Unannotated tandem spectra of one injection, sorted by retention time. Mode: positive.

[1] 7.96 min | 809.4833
strong (>30%): 473.275 809.481
medium (5-30%): 70.065 245.125 342.181 376.223
weak (<5%): 197.128 572.343

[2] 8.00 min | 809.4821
strong (>30%): 473.275 809.485
medium (5-30%): 245.129 342.180 376.223
weak (<5%): 70.064 120.081 211.143 229.155

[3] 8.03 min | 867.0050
strong (>30%): 473.275 867.004
medium (5-30%): 229.153 344.180
weak (<5%): 120.080

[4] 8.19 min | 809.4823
strong (>30%): 473.275
medium (5-30%): 342.181
weak (<5%): 70.065 195.112

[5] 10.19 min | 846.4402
strong (>30%): 119.085 135.080 415.211 437.193
medium (5-30%): 281.138 432.237

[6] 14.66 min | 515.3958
strong (>30%): 231.143 350.258 515.396
medium (5-30%): 112.028 131.001 295.194 313.206 387.243
weak (<5%): 71.086 95.085

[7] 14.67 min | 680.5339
strong (>30%): 350.258 353.267
medium (5-30%): 231.143 515.397

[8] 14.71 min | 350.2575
strong (>30%): 131.002 295.196 350.258
medium (5-30%): 112.028 231.143 313.206
weak (<5%): 66.004

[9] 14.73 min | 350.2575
strong (>30%): 131.002 295.195 350.258
medium (5-30%): 85.100 112.028

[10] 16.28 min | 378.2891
strong (>30%): 131.001 378.290
medium (5-30%): 85.101 112.028 223.048 323.226

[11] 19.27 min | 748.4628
strong (>30%): 119.085
medium (5-30%): 133.064 731.437

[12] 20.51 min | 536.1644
strong (>30%): 147.065 149.044 281.051 299.062
medium (5-30%): 221.084 223.064 225.043 239.094 326.966 341.018 344.976 415.035 503.108 519.139 536.166
weak (<5%): 359.029

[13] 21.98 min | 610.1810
strong (>30%): 73.046 147.065 149.044 221.084 266.999 281.051 355.070 610.184
medium (5-30%): 239.095 285.009 299.063 400.985 418.993

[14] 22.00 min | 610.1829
strong (>30%): 73.046 147.065 221.084 266.999 281.051 285.010 355.070 610.184
medium (5-30%): 149.045 239.095 299.062 326.965 400.983
weak (<5%): 418.996 577.128

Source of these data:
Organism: Burkholderia cenocepacia
MS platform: impact II
Preparation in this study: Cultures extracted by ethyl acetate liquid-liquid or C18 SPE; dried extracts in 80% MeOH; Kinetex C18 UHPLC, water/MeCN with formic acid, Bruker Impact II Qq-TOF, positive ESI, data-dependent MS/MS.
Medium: LB
Strain: K56-2
Treatment: vehicle (DMSO)
Time: 48 h
Extract: C18 solid-phase extraction
Title: Burkholderia trimethoprim SCFM2vsLB
